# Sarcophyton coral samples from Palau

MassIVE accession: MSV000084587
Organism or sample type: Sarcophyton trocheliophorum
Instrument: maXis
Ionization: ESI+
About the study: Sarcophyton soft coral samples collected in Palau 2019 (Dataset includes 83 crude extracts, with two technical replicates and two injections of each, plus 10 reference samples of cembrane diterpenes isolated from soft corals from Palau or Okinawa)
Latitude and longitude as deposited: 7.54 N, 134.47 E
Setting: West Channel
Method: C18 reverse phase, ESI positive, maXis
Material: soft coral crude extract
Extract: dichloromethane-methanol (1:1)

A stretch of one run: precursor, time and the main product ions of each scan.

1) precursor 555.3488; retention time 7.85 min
<pre>
- 555.3486[100]
- 553.3802[1]
- 382.2908[3]
- 381.2896[12]
- 157.0776[1]
- 149.0702[1]
- 91.0202[1]
</pre>

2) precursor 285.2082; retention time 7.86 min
<pre>
- 175.0890[61]
- 171.0947[69]
- 169.0773[58]
- 159.0924[76]
- 157.0774[67]
- 145.0751[100]
- 143.0590[57]
- 133.0738[93]
- 121.0726[64]
- 119.0571[94]
- 107.0549[70]
- 105.0386[89]
- 95.0529[56]
- 93.0365[79]
</pre>

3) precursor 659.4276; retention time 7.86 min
<pre>
- 659.4290[80]
- 657.4146[100]
- 656.4301[37]
- 374.1952[13]
- 373.1893[45]
- 371.1743[37]
- 359.2081[11]
- 357.1940[23]
- 355.1787[37]
- 343.2132[19]
- 343.1786[19]
- 341.1987[27]
- 340.1877[11]
- 339.1825[27]
</pre>

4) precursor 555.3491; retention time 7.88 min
<pre>
- 555.3486[100]
- 553.3469[1]
- 382.2917[2]
- 381.2894[13]
- 355.0600[1]
- 175.1288[1]
- 161.1093[1]
- 159.0931[1]
- 135.0898[1]
- 95.0528[1]
- 93.0374[1]
</pre>

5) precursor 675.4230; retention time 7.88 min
<pre>
- 675.4250[52]
- 673.4104[82]
- 672.3967[20]
- 389.1866[26]
- 387.1695[22]
- 385.1555[34]
- 373.1899[23]
- 371.1743[29]
- 359.2097[21]
- 357.1941[36]
- 356.1829[29]
- 355.1786[100]
- 341.1996[50]
- 339.1828[30]
</pre>

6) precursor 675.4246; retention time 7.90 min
<pre>
- 675.4252[79]
- 673.4175[100]
- 389.1858[38]
- 385.1545[43]
- 373.1903[37]
- 371.1741[49]
- 357.1924[51]
- 356.1826[36]
- 355.1793[100]
- 343.2144[39]
- 341.1987[64]
- 339.1835[41]
- 326.1342[56]
- 325.1296[58]
</pre>

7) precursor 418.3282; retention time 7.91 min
<pre>
- 352.3475[5]
- 151.1226[3]
- 137.1066[3]
- 126.0106[4]
- 125.0173[3]
- 124.0145[100]
- 123.0889[11]
- 111.0862[4]
- 109.0715[10]
- 106.9873[3]
- 97.0696[4]
- 95.0533[16]
- 81.0345[6]
- 69.0321[3]
</pre>

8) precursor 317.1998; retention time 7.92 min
<pre>
- 169.0767[58]
- 161.0732[65]
- 159.0941[72]
- 157.0767[68]
- 147.0898[80]
- 145.0755[93]
- 143.0595[66]
- 135.0537[58]
- 133.0739[100]
- 131.0584[78]
- 119.0574[76]
- 109.0357[63]
- 107.0551[69]
- 93.0362[66]
</pre>

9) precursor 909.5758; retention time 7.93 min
<pre>
- 909.5745[100]
- 907.5379[6]
- 906.5305[13]
- 905.5278[6]
- 851.5538[2]
- 850.5543[4]
- 849.5543[8]
- 501.2450[6]
- 473.2458[4]
- 461.3091[1]
- 460.3060[6]
- 459.3035[19]
- 441.2204[2]
- 431.3078[1]
</pre>

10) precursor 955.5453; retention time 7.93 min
<pre>
- 955.5447[100]
- 793.4912[1]
- 681.3369[1]
- 680.3372[4]
- 679.3320[10]
- 517.2747[1]
- 333.2301[1]
</pre>

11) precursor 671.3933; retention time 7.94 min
<pre>
- 671.3969[100]
- 669.4125[33]
- 387.1699[37]
- 385.1551[26]
- 373.1902[23]
- 371.1738[68]
- 357.1947[29]
- 356.1827[24]
- 355.1790[94]
- 341.1991[48]
- 339.1834[62]
- 339.1452[26]
- 325.1298[100]
- 311.1496[29]
</pre>

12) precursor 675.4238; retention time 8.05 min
<pre>
- 675.4278[76]
- 673.4122[100]
- 672.4041[27]
- 389.1874[52]
- 387.1715[52]
- 373.1893[49]
- 371.1745[60]
- 357.1937[59]
- 356.1827[29]
- 355.1789[79]
- 343.2139[38]
- 343.1786[38]
- 341.1981[61]
- 339.1837[47]
</pre>

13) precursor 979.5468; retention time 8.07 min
<pre>
- 979.5457[100]
- 977.6170[3]
- 976.6442[2]
- 817.4885[2]
- 705.3494[5]
- 678.3112[2]
- 677.3125[6]
- 660.4249[1]
- 643.4298[1]
- 543.2993[1]
- 405.1275[1]
- 373.1955[1]
- 371.1736[1]
- 355.1817[1]
</pre>

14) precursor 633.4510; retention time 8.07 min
<pre>
- 633.4474[100]
- 631.4292[74]
- 630.4387[61]
- 345.1598[52]
- 285.2072[43]
- 197.1129[42]
- 173.1103[57]
- 163.0884[49]
- 159.0933[60]
- 157.0762[53]
- 145.0752[57]
- 133.0745[53]
- 121.0720[62]
- 105.0387[53]
</pre>

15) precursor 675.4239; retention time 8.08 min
<pre>
- 675.4281[68]
- 673.4125[100]
- 672.4060[22]
- 389.1860[37]
- 387.1692[40]
- 373.1911[40]
- 371.1758[57]
- 359.2120[25]
- 357.1937[54]
- 355.1777[61]
- 343.2137[31]
- 343.1807[23]
- 341.1985[69]
- 339.1822[26]
</pre>

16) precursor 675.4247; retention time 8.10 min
<pre>
- 675.4251[67]
- 673.4109[100]
- 672.4055[25]
- 389.1856[40]
- 387.1711[49]
- 373.1893[33]
- 371.1746[50]
- 357.1937[46]
- 355.1792[71]
- 343.2128[35]
- 343.1792[29]
- 341.1994[66]
- 339.1831[37]
- 325.2024[24]
</pre>

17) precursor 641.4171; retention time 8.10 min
<pre>
- 641.4186[100]
- 639.4034[31]
- 638.4064[12]
- 520.5063[11]
- 518.4913[7]
- 502.4961[9]
- 500.4780[8]
- 357.1957[16]
- 355.1783[15]
- 341.1984[11]
- 339.1800[12]
- 338.1741[11]
- 325.2012[7]
- 264.2534[9]
</pre>

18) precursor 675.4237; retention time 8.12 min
<pre>
- 675.4262[55]
- 673.4103[99]
- 672.4097[25]
- 389.1877[46]
- 387.1705[70]
- 373.1885[38]
- 371.1735[51]
- 357.1949[51]
- 356.1809[27]
- 355.1777[100]
- 343.2143[28]
- 343.1797[32]
- 341.1988[49]
- 339.1815[45]
</pre>

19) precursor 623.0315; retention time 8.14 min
<pre>
- 623.0309[100]
- 558.0150[29]
- 541.0059[7]
- 540.0036[94]
- 477.9852[32]
- 475.9909[17]
- 455.9843[15]
- 415.9657[10]
- 413.9705[15]
- 393.9636[20]
- 339.1832[9]
- 338.1747[9]
- 333.1571[7]
- 331.9435[9]
</pre>

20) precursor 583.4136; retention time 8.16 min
<pre>
- 581.4164[60]
- 333.2304[100]
- 297.1935[89]
- 259.1907[63]
- 173.1099[61]
- 171.0936[65]
- 161.1083[67]
- 157.0773[77]
- 147.0913[74]
- 145.0766[75]
- 133.0739[68]
- 121.0724[60]
- 119.0576[61]
- 84.9945[61]
</pre>

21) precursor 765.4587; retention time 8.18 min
<pre>
- 765.4572[100]
- 518.2780[4]
- 517.2751[14]
- 491.2466[1]
- 490.2462[6]
- 489.2431[15]
- 185.0561[2]
- 184.0520[53]
</pre>

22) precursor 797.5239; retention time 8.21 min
<pre>
- 359.2495[12]
- 334.2361[12]
- 333.2322[46]
- 285.2096[8]
- 267.1965[8]
- 201.1430[7]
- 185.0553[7]
- 184.0522[100]
- 175.1260[7]
- 173.1098[6]
- 161.1096[10]
- 159.0933[7]
- 145.0752[7]
- 104.0757[8]
</pre>

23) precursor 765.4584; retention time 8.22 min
<pre>
- 765.4592[27]
- 763.4969[2]
- 762.5511[2]
- 517.2739[3]
- 490.2495[2]
- 489.2405[4]
- 185.0550[6]
- 184.0520[100]
</pre>

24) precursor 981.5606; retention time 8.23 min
<pre>
- 981.5604[100]
- 979.6489[1]
- 979.5595[1]
- 978.6516[1]
- 820.5110[1]
- 819.5088[1]
- 706.3560[1]
- 705.3483[3]
- 680.3377[4]
- 679.3323[8]
- 357.1908[1]
- 347.0907[1]
- 333.2324[1]
- 333.1565[1]
</pre>

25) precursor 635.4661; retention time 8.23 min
<pre>
- 635.4685[100]
- 633.4202[47]
- 338.1738[40]
- 333.2316[92]
- 285.2086[45]
- 201.1425[43]
- 199.1294[40]
- 185.1118[36]
- 173.1108[54]
- 161.1104[47]
- 159.0934[61]
- 157.0781[41]
- 133.0740[60]
- 119.0564[42]
</pre>

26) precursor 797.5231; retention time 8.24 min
<pre>
- 334.2336[2]
- 333.2329[5]
- 185.0553[5]
- 184.0520[100]
- 132.0760[3]
- 124.9710[2]
- 104.0763[6]
</pre>

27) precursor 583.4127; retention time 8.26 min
<pre>
- 283.1539[57]
- 269.1629[68]
- 199.1301[73]
- 185.1127[65]
- 183.0952[57]
- 173.1106[100]
- 169.0793[54]
- 161.1086[81]
- 157.0760[79]
- 147.0918[96]
- 145.0760[75]
- 135.0896[71]
- 121.0719[55]
- 107.0547[68]
</pre>

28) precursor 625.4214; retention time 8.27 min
<pre>
- 625.4226[13]
- 623.4063[3]
- 623.0317[25]
- 622.0287[100]
- 558.0147[5]
- 541.0057[2]
- 540.0046[13]
- 477.9848[4]
- 475.9886[3]
- 393.9615[2]
- 340.1859[3]
- 339.1831[14]
- 338.1767[4]
- 337.1668[3]
</pre>

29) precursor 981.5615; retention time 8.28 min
<pre>
- 981.5600[100]
- 979.6163[2]
- 978.6469[1]
- 820.5051[1]
- 819.4971[1]
- 733.3733[1]
- 732.3661[3]
- 731.3633[5]
- 679.3453[1]
- 653.3167[3]
- 375.1710[1]
- 371.1706[1]
- 355.1783[1]
- 337.1621[1]
</pre>

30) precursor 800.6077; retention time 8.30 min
<pre>
- 800.6079[100]
- 798.6323[4]
- 797.6287[4]
- 797.5176[2]
- 307.2151[4]
- 185.0555[7]
- 184.0520[79]
- 178.0849[3]
- 133.0750[2]
- 132.0752[9]
- 124.9711[2]
- 104.0760[18]
</pre>

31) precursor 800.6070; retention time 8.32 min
<pre>
- 800.6069[93]
- 798.6367[7]
- 798.5856[4]
- 797.6234[3]
- 742.4576[2]
- 741.4586[4]
- 307.2166[3]
- 185.0543[9]
- 184.0519[100]
- 132.0751[9]
- 104.0760[14]
</pre>

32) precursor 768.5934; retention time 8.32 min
<pre>
- 768.5918[6]
- 766.4616[15]
- 765.4567[22]
- 515.2587[4]
- 491.2589[4]
- 185.0560[6]
- 184.0520[100]
</pre>

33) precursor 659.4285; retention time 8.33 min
<pre>
- 659.4286[100]
- 657.4158[20]
- 656.4160[6]
- 373.1890[10]
- 372.1791[10]
- 371.1747[45]
- 357.1939[8]
- 356.1827[5]
- 355.1782[13]
- 343.2149[5]
- 342.2032[3]
- 341.1980[7]
- 339.1830[7]
- 327.1821[6]
</pre>

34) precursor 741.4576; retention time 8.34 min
<pre>
- 741.4567[100]
- 739.5516[1]
- 738.5541[2]
- 555.4998[1]
- 493.2663[2]
- 492.2614[8]
- 491.2578[25]
- 469.2749[1]
- 331.2129[1]
- 307.2153[5]
- 215.1618[1]
- 185.0540[1]
- 184.0519[21]
- 135.0906[1]
</pre>

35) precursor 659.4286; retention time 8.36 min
<pre>
- 659.4288[100]
- 657.4142[21]
- 656.4136[6]
- 373.1880[14]
- 372.1780[14]
- 371.1743[55]
- 357.1933[7]
- 356.1836[4]
- 355.1786[12]
- 343.2149[5]
- 341.1989[10]
- 340.1866[4]
- 339.1829[8]
- 327.1843[8]
</pre>

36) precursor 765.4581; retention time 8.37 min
<pre>
- 765.4586[100]
- 763.4996[6]
- 762.4968[2]
- 516.2616[4]
- 515.2573[14]
- 492.2635[5]
- 491.2567[17]
- 185.0561[4]
- 184.0517[86]
- 104.0758[3]
</pre>

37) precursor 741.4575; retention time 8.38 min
<pre>
- 741.4583[100]
- 739.5559[6]
- 738.5447[4]
- 494.2771[4]
- 493.2757[10]
- 491.2557[6]
- 490.2427[3]
- 489.2425[10]
- 313.2640[4]
- 185.0544[4]
- 184.0520[91]
- 133.0752[2]
- 121.0723[3]
- 104.0741[4]
</pre>

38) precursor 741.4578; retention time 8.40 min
<pre>
- 741.4574[100]
- 739.5556[3]
- 739.4694[2]
- 738.5538[3]
- 555.4952[1]
- 494.2750[4]
- 493.2742[13]
- 491.2551[4]
- 490.2480[4]
- 489.2425[16]
- 355.1755[2]
- 305.2010[2]
- 185.0542[3]
- 184.0516[55]
</pre>

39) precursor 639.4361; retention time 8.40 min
<pre>
- 639.4370[100]
- 637.3907[12]
- 636.3776[5]
- 371.1752[5]
- 369.1571[5]
- 357.1949[12]
- 356.1834[5]
- 355.1781[23]
- 341.1966[6]
- 340.1882[5]
- 339.1796[18]
- 338.1711[48]
- 337.1669[50]
- 328.2530[6]
</pre>

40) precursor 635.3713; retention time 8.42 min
<pre>
- 635.3702[10]
- 339.1773[3]
- 338.1706[21]
- 337.1673[100]
- 321.1723[5]
</pre>

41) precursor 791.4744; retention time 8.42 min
<pre>
- 791.4745[100]
- 789.5668[3]
- 788.6160[2]
- 788.5662[4]
- 731.5009[3]
- 544.2944[3]
- 543.2918[8]
- 491.2500[1]
- 490.2466[6]
- 489.2415[22]
- 467.2634[1]
- 305.2000[2]
- 184.0520[22]
- 104.0735[1]
</pre>

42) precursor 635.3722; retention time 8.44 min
<pre>
- 635.3737[10]
- 633.4254[6]
- 632.4344[5]
- 356.1823[4]
- 355.1789[8]
- 353.1988[3]
- 339.1800[7]
- 338.1722[28]
- 337.1677[100]
- 321.1717[7]
- 175.0901[3]
- 171.0935[3]
- 135.0542[3]
- 133.0744[4]
</pre>

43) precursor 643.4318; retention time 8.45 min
<pre>
- 643.4320[100]
- 641.4206[93]
- 640.4406[41]
- 516.4760[39]
- 499.4686[13]
- 498.4641[33]
- 388.1997[14]
- 359.2096[11]
- 357.1949[40]
- 355.1796[34]
- 341.1990[17]
- 339.1826[22]
- 334.2991[11]
- 260.2222[12]
</pre>

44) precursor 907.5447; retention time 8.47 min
<pre>
- 907.5443[100]
- 905.6011[1]
- 904.6080[1]
- 851.5638[1]
- 745.4968[1]
- 699.4268[1]
- 698.4250[1]
- 660.3758[2]
- 659.3639[7]
- 651.3005[4]
- 339.1793[1]
- 313.2649[1]
- 184.0537[1]
- 104.0761[1]
</pre>

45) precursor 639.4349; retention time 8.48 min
<pre>
- 639.4373[100]
- 637.4008[9]
- 517.4792[11]
- 516.4752[48]
- 499.4657[10]
- 498.4647[34]
- 357.1955[5]
- 355.1794[17]
- 339.1817[7]
- 338.1725[10]
- 337.1689[5]
- 334.3018[7]
- 260.2228[12]
- 123.0886[4]
</pre>

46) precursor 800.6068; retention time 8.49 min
<pre>
- 800.6070[100]
- 798.6384[5]
- 798.5854[2]
- 797.6257[4]
- 797.5153[2]
- 355.1809[2]
- 333.2314[2]
- 307.2171[3]
- 186.0562[2]
- 185.0562[7]
- 184.0522[71]
- 132.0749[9]
- 104.0757[15]
- 86.0617[2]
</pre>

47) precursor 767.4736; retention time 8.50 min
<pre>
- 767.4729[100]
- 519.2869[1]
- 518.2811[3]
- 517.2753[10]
- 493.2665[1]
- 492.2615[4]
- 491.2582[16]
- 333.2336[1]
- 307.2155[1]
- 243.0669[1]
- 185.0560[1]
- 184.0520[30]
- 135.0904[1]
- 133.0732[1]
</pre>

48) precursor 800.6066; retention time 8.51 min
<pre>
- 800.6082[100]
- 798.6418[5]
- 797.6317[4]
- 797.5225[2]
- 333.2338[7]
- 307.2151[9]
- 259.1889[2]
- 215.1593[2]
- 185.0553[6]
- 184.0521[68]
- 161.1076[2]
- 133.0749[2]
- 132.0748[6]
- 104.0757[16]
</pre>

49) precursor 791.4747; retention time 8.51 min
<pre>
- 791.4736[100]
- 789.5651[1]
- 788.5718[1]
- 770.5630[1]
- 519.2810[1]
- 518.2773[4]
- 517.2749[12]
- 516.2628[4]
- 515.2592[15]
- 333.2321[1]
- 243.0688[1]
- 184.0519[9]
- 132.0757[1]
- 104.0753[1]
</pre>

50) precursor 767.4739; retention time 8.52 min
<pre>
- 767.4736[100]
- 518.2779[4]
- 517.2748[12]
- 493.2668[1]
- 492.2611[5]
- 491.2582[18]
- 333.2315[3]
- 307.2160[1]
- 215.1608[1]
- 185.0549[1]
- 184.0519[17]
- 161.1088[2]
- 135.0907[1]
- 133.0738[1]
</pre>

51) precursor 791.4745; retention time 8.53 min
<pre>
- 791.4743[100]
- 789.5567[1]
- 788.5868[1]
- 629.4166[1]
- 519.2823[1]
- 518.2784[5]
- 517.2742[17]
- 516.2625[5]
- 515.2584[17]
- 333.2322[1]
- 243.0697[2]
- 184.0524[8]
- 132.0760[1]
- 104.0757[2]
</pre>

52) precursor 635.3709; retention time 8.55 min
<pre>
- 635.3709[7]
- 633.4236[2]
- 633.1509[5]
- 355.1764[3]
- 340.1878[3]
- 339.1816[10]
- 338.1726[8]
- 337.1685[29]
- 331.1821[2]
- 323.1766[3]
- 322.1747[21]
- 321.1716[100]
- 177.0684[3]
- 175.0902[3]
</pre>

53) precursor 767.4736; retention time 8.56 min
<pre>
- 767.4735[74]
- 765.4814[2]
- 518.2766[3]
- 517.2736[9]
- 492.2592[3]
- 491.2589[11]
- 185.0553[4]
- 184.0520[100]
</pre>

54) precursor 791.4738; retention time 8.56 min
<pre>
- 791.4741[100]
- 789.5590[13]
- 788.5670[22]
- 787.5421[4]
- 772.5679[5]
- 731.4930[9]
- 607.5009[3]
- 517.2721[12]
- 516.2700[4]
- 515.2584[16]
- 184.0524[59]
- 132.0757[5]
- 104.0761[16]
- 86.0627[5]
</pre>

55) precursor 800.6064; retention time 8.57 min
<pre>
- 800.6071[100]
- 798.6389[3]
- 797.6384[2]
- 541.3322[1]
- 185.0540[5]
- 184.0521[66]
- 132.0744[7]
- 104.0758[15]
</pre>

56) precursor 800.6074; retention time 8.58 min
<pre>
- 800.6066[100]
- 798.6371[3]
- 798.5421[2]
- 797.6303[3]
- 185.0558[6]
- 184.0518[64]
- 178.0862[2]
- 132.0747[8]
- 104.0761[20]
</pre>

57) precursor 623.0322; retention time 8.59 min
<pre>
- 623.0323[100]
- 558.0146[27]
- 541.0061[11]
- 540.0042[81]
- 477.9852[35]
- 475.9901[18]
- 455.9841[14]
- 415.9654[7]
- 413.9691[12]
- 393.9644[18]
- 355.1797[10]
- 339.1810[6]
- 338.1757[10]
- 331.9420[9]
</pre>

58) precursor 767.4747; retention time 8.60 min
<pre>
- 767.4729[24]
- 765.4798[2]
- 517.2757[3]
- 491.2568[4]
- 321.3047[2]
- 185.0550[6]
- 184.0520[100]
- 104.0753[3]
</pre>

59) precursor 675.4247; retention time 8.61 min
<pre>
- 675.4276[57]
- 673.4387[57]
- 672.4490[39]
- 672.4040[28]
- 449.2624[19]
- 371.1729[28]
- 357.1949[35]
- 356.1829[30]
- 355.1794[100]
- 343.2158[21]
- 341.1979[37]
- 340.1892[21]
- 339.1828[30]
- 325.2028[32]
</pre>

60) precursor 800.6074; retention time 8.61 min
<pre>
- 800.6072[100]
- 798.6312[4]
- 798.5295[2]
- 797.6249[1]
- 797.5198[1]
- 472.3599[1]
- 185.0548[7]
- 184.0519[64]
- 178.0846[2]
- 132.0753[8]
- 104.0763[17]
- 86.0624[2]
</pre>

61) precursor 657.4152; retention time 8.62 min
<pre>
- 657.4155[41]
- 655.5688[51]
- 655.4186[53]
- 654.5681[97]
- 535.4882[22]
- 534.4852[100]
- 516.4750[82]
- 371.1740[37]
- 357.1956[25]
- 356.2138[38]
- 356.1844[21]
- 355.1790[78]
- 339.1820[33]
- 262.2378[59]
</pre>

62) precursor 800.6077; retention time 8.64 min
<pre>
- 800.6076[100]
- 798.6328[3]
- 798.5350[1]
- 797.6293[2]
- 355.1820[1]
- 185.0551[5]
- 184.0524[63]
- 178.0859[2]
- 132.0743[10]
- 104.0762[15]
</pre>

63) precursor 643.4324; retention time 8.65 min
<pre>
- 643.4324[100]
- 641.4199[44]
- 640.4169[8]
- 520.5056[11]
- 518.4904[6]
- 516.4811[6]
- 502.4952[11]
- 359.2066[7]
- 357.1956[14]
- 355.1799[21]
- 341.1986[11]
- 339.1818[13]
- 264.2532[8]
- 262.2376[6]
</pre>

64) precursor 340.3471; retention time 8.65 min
<pre>
- 340.3476[100]
- 322.2471[3]
- 185.1070[2]
- 175.0883[2]
- 165.0683[2]
- 158.1322[1]
- 144.1117[2]
- 131.0970[2]
- 130.0949[6]
- 119.0555[2]
- 109.0332[2]
- 107.0555[2]
- 88.0427[2]
- 85.0701[2]
</pre>

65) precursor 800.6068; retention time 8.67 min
<pre>
- 800.6072[100]
- 798.6324[3]
- 798.5524[1]
- 797.6261[2]
- 797.5110[2]
- 385.2657[1]
- 309.2299[3]
- 185.0547[4]
- 184.0519[55]
- 178.0842[3]
- 133.0752[1]
- 132.0746[7]
- 104.0758[15]
- 86.0618[1]
</pre>

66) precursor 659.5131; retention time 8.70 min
<pre>
- 657.4324[95]
- 535.4892[37]
- 534.4860[100]
- 517.4783[40]
- 516.4739[93]
- 371.1747[17]
- 369.1954[17]
- 357.1939[40]
- 356.1841[22]
- 355.1788[79]
- 341.1985[19]
- 339.1847[17]
- 296.2460[19]
- 262.2379[72]
</pre>

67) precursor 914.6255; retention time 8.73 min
<pre>
- 896.6166[28]
- 734.5601[30]
- 573.5051[41]
- 572.5021[94]
- 556.5042[22]
- 555.4965[39]
- 554.4905[96]
- 536.4819[31]
- 394.3244[61]
- 376.3129[43]
- 280.2505[81]
- 275.2239[39]
- 274.2397[46]
- 257.2112[100]
</pre>

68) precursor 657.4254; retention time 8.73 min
<pre>
- 657.4257[48]
- 655.5712[48]
- 655.4016[15]
- 654.5674[100]
- 639.4224[17]
- 534.4854[43]
- 516.4747[34]
- 357.1943[19]
- 355.1789[33]
- 341.1986[14]
- 339.2414[15]
- 339.1824[17]
- 262.2380[26]
- 84.9942[14]
</pre>

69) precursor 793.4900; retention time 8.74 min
<pre>
- 793.4902[100]
- 791.5811[2]
- 790.5856[4]
- 772.5740[1]
- 544.2929[2]
- 543.2909[7]
- 517.2719[3]
- 492.2613[5]
- 491.2577[16]
- 359.2515[1]
- 307.2144[1]
- 184.0523[23]
- 133.0739[1]
- 104.0766[1]
</pre>

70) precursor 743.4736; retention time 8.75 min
<pre>
- 743.4739[100]
- 741.5658[1]
- 741.5142[1]
- 741.4717[1]
- 740.5690[1]
- 740.4813[1]
- 495.2879[2]
- 494.2754[3]
- 493.2739[11]
- 492.2593[4]
- 491.2582[13]
- 309.2307[4]
- 185.0567[2]
- 184.0521[35]
</pre>

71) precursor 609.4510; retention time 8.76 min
<pre>
- 609.4457[91]
- 607.3950[80]
- 355.1790[100]
- 307.2144[73]
- 285.2063[41]
- 267.1933[27]
- 201.1458[32]
- 199.1283[26]
- 175.1244[31]
- 159.0932[29]
- 151.1237[27]
- 149.1045[27]
- 135.0907[39]
- 133.0740[36]
</pre>

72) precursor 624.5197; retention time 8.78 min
<pre>
- 624.5193[25]
- 622.0289[100]
- 558.0161[5]
- 540.0041[11]
- 477.9857[5]
- 475.9901[3]
- 455.9825[3]
- 393.9641[2]
- 338.1740[3]
- 337.1673[7]
- 297.1941[4]
- 84.9945[3]
</pre>

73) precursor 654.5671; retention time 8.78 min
<pre>
- 654.5671[100]
- 652.5562[5]
- 534.4853[8]
- 516.4755[7]
- 384.1787[8]
- 383.1744[38]
- 371.1739[6]
- 357.1573[6]
- 355.1779[18]
- 339.2439[14]
- 339.1828[15]
- 323.1871[6]
- 262.2392[6]
- 84.9943[14]
</pre>

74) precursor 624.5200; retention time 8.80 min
<pre>
- 624.5188[29]
- 622.5052[2]
- 622.0288[100]
- 558.0160[4]
- 540.0045[13]
- 477.9866[5]
- 475.9908[3]
- 455.9828[2]
- 393.9632[3]
- 338.1738[2]
- 337.1680[2]
- 297.1926[4]
- 251.2211[2]
- 84.9945[3]
</pre>

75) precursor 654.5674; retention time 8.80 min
<pre>
- 654.5674[100]
- 652.5496[5]
- 534.4841[5]
- 383.1747[4]
- 371.1738[5]
- 356.1822[5]
- 355.1782[20]
- 353.1641[5]
- 341.1976[4]
- 339.2435[16]
- 339.1823[12]
- 323.1878[6]
- 237.2051[4]
- 84.9942[13]
</pre>

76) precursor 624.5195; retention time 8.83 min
<pre>
- 624.5209[30]
- 622.5033[4]
- 622.0294[100]
- 558.0164[4]
- 540.0034[13]
- 477.9843[5]
- 475.9904[3]
- 455.9829[3]
- 393.9648[3]
- 337.1673[2]
- 297.1935[5]
- 195.1550[2]
- 84.9946[3]
</pre>

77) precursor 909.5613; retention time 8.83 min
<pre>
- 909.5601[100]
- 769.4889[1]
- 748.5000[1]
- 747.5047[1]
- 660.3686[2]
- 659.3633[6]
- 654.3129[1]
- 653.3168[3]
- 314.2686[1]
- 313.2632[1]
- 104.0755[1]
</pre>

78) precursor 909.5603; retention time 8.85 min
<pre>
- 909.5591[100]
- 907.5679[1]
- 851.5590[1]
- 769.4852[1]
- 748.5093[1]
- 747.5045[1]
- 661.3626[1]
- 660.3657[2]
- 659.3615[7]
- 654.3173[1]
- 653.3142[3]
- 314.2676[1]
- 313.2626[1]
- 104.0745[2]
</pre>

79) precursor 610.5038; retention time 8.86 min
<pre>
- 610.5040[100]
- 607.3995[4]
- 355.1787[10]
- 325.2034[4]
- 295.1788[16]
- 257.2347[3]
- 193.1384[8]
- 175.1260[6]
- 151.1240[14]
- 144.0766[4]
- 109.0708[4]
- 95.0529[5]
- 84.9943[8]
- 81.0356[3]
</pre>

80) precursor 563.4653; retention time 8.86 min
<pre>
- 561.3973[34]
- 357.1902[9]
- 314.2647[23]
- 313.2622[100]
- 310.2995[18]
- 307.2141[14]
- 282.2634[25]
- 233.1734[20]
- 215.1594[22]
- 149.1078[14]
- 147.0927[13]
- 135.0898[13]
- 119.0577[10]
- 95.0526[14]
</pre>

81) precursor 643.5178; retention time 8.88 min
<pre>
- 625.5066[5]
- 520.4976[8]
- 519.4937[37]
- 518.4903[100]
- 502.4865[7]
- 501.4827[39]
- 500.4793[99]
- 334.3003[4]
- 281.2534[5]
- 280.2500[24]
- 263.2412[14]
- 262.2384[66]
- 256.2485[3]
- 245.2101[4]
</pre>

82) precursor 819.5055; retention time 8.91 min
<pre>
- 819.5054[100]
- 817.6053[33]
- 816.6032[54]
- 800.5991[3]
- 799.5953[13]
- 798.5911[16]
- 687.4864[2]
- 544.2920[2]
- 543.2908[8]
- 518.2767[6]
- 517.2747[20]
- 184.0520[23]
- 132.0742[3]
- 104.0760[12]
</pre>

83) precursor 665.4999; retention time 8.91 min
<pre>
- 665.5002[100]
- 560.4919[6]
- 559.4877[39]
- 558.4846[88]
- 541.4773[29]
- 540.4727[86]
- 539.5208[34]
- 538.5174[81]
- 389.1258[7]
- 329.1020[7]
- 300.2784[23]
- 282.2669[8]
- 147.9880[79]
- 129.9754[15]
</pre>

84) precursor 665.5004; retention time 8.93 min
<pre>
- 665.4996[99]
- 560.4921[8]
- 559.4880[40]
- 558.4840[100]
- 542.4822[7]
- 541.4750[36]
- 540.4728[92]
- 539.5211[29]
- 538.5167[89]
- 357.0987[8]
- 300.2766[21]
- 282.2656[8]
- 147.9880[83]
- 129.9751[19]
</pre>

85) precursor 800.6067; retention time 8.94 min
<pre>
- 800.6071[100]
- 798.6373[2]
- 797.6230[1]
- 472.3564[1]
- 185.0554[3]
- 184.0518[33]
- 178.0854[2]
- 133.0779[1]
- 132.0746[7]
- 124.9709[1]
- 105.0794[1]
- 104.0758[16]
- 86.0626[1]
</pre>

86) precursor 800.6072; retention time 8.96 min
<pre>
- 800.6066[100]
- 798.6225[2]
- 797.6185[1]
- 797.5600[1]
- 544.3574[1]
- 472.3570[1]
- 185.0552[3]
- 184.0522[33]
- 178.0859[1]
- 133.0765[1]
- 132.0748[7]
- 124.9717[1]
- 105.0794[2]
- 104.0758[15]
</pre>

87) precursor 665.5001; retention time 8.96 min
<pre>
- 665.4996[100]
- 663.4565[5]
- 560.4905[7]
- 559.4859[37]
- 558.4844[99]
- 542.4802[7]
- 541.4769[38]
- 540.4731[87]
- 539.5214[34]
- 538.5168[98]
- 300.2780[20]
- 282.2667[10]
- 147.9881[94]
- 129.9752[19]
</pre>

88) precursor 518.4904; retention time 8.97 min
<pre>
- 518.4911[35]
- 502.4812[7]
- 501.4826[31]
- 500.4788[100]
- 334.2990[5]
- 281.2562[11]
- 280.2494[36]
- 263.2383[5]
- 262.2383[18]
- 256.2486[6]
- 109.0711[5]
- 97.0697[5]
- 95.0528[5]
- 91.0217[5]
</pre>

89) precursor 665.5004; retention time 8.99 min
<pre>
- 665.5000[100]
- 663.4646[5]
- 560.4899[6]
- 559.4882[37]
- 558.4834[95]
- 542.4806[6]
- 541.4770[38]
- 540.4731[86]
- 539.5210[39]
- 538.5165[86]
- 300.2774[22]
- 282.2665[10]
- 147.9884[92]
- 129.9754[18]
</pre>

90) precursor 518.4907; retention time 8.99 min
<pre>
- 518.4885[41]
- 502.4875[9]
- 501.4832[40]
- 500.4798[100]
- 334.2991[8]
- 281.2523[12]
- 280.2499[47]
- 262.2381[22]
- 256.2480[9]
- 245.2113[6]
- 119.0558[6]
- 109.0708[5]
- 97.0694[6]
- 95.0527[10]
</pre>

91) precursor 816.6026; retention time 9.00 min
<pre>
- 816.6017[100]
- 814.6240[18]
- 813.6031[2]
- 813.5657[2]
- 800.5959[4]
- 799.5972[15]
- 798.5930[27]
- 759.5295[2]
- 569.3055[1]
- 184.0522[21]
- 178.0848[2]
- 132.0746[6]
- 104.0756[15]
- 86.0622[2]
</pre>
